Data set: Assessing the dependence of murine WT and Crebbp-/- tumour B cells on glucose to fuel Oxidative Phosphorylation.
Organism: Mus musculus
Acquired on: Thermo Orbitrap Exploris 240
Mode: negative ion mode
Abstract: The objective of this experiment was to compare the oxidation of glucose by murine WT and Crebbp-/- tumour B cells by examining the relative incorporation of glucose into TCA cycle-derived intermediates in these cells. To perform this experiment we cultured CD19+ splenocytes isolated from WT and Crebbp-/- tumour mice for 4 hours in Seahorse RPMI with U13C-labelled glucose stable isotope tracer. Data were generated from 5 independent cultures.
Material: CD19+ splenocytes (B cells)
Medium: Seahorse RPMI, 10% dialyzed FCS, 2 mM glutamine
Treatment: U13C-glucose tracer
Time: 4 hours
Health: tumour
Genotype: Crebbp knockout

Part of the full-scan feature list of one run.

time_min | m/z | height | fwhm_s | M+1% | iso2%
1.65 | 215.056 | 2.0e5 | 16 | - | -
1.65 | 215.092 | 1.7e5 | 11 | - | -
1.65 | 170.082 | 1.6e5 | 5 | - | -
1.65 | 187.098 | 1.3e5 | 6 | - | -
1.65 | 181.062 | 1.1e5 | 7 | - | -
1.65 | 316.140 | 9.7e4 | 4 | - | -
1.65 | 113.061 | 9.7e4 | 22 | - | -
1.65 | 242.103 | 9.4e4 | 19 | - | -
1.65 | 297.134 | 9.3e4 | 6 | - | -
1.65 | 240.088 | 9.1e4 | 9 | - | -
1.65 | 313.129 | 8.7e4 | 5 | - | -
1.65 | 326.125 | 6.9e4 | 6 | - | -
1.65 | 229.108 | 6.8e4 | 8 | - | -
1.65 | 196.062 | 6.4e4 | 8 | - | -
1.65 | 198.077 | 6.1e4 | 12 | - | -
1.65 | 299.114 | 5.9e4 | 5 | - | -
1.65 | 216.088 | 5.9e4 | 11 | - | -
1.65 | 196.098 | 5.4e4 | 10 | - | -
1.65 | 158.082 | 5.4e4 | 8 | - | -
1.65 | 188.093 | 5.3e4 | 19 | - | -
1.65 | 285.134 | 5.0e4 | 5 | - | -
1.65 | 408.170 | 4.7e4 | 4 | - | -
1.65 | 170.046 | 3.9e4 | 41 | - | -
1.66 | 310.130 | 5.1e5 | 8 | 17 | -
1.66 | 394.170 | 3.8e5 | 12 | - | -
1.66 | 367.172 | 3.8e5 | 4 | 22 | -
1.66 | 106.041 | 3.4e5 | 9 | - | -
1.66 | 184.062 | 3.0e5 | 17 | - | -
1.66 | 311.114 | 2.5e5 | 6 | - | -
1.66 | 185.046 | 1.7e5 | 18 | - | -
1.66 | 205.064 | 1.7e5 | 16 | - | -
1.66 | 156.067 | 1.6e5 | 6 | - | -
1.66 | 244.119 | 1.6e5 | 12 | - | -
1.66 | 229.072 | 1.5e5 | 14 | - | -
1.66 | 207.066 | 9.4e4 | 27 | - | -
1.66 | 147.030 | 9.1e4 | 20 | - | -
1.66 | 189.077 | 8.2e4 | 14 | - | -
1.66 | 282.098 | 7.2e4 | 8 | - | -
1.66 | 191.020 | 6.6e4 | 14 | - | -
1.66 | 168.067 | 5.2e4 | 16 | - | -
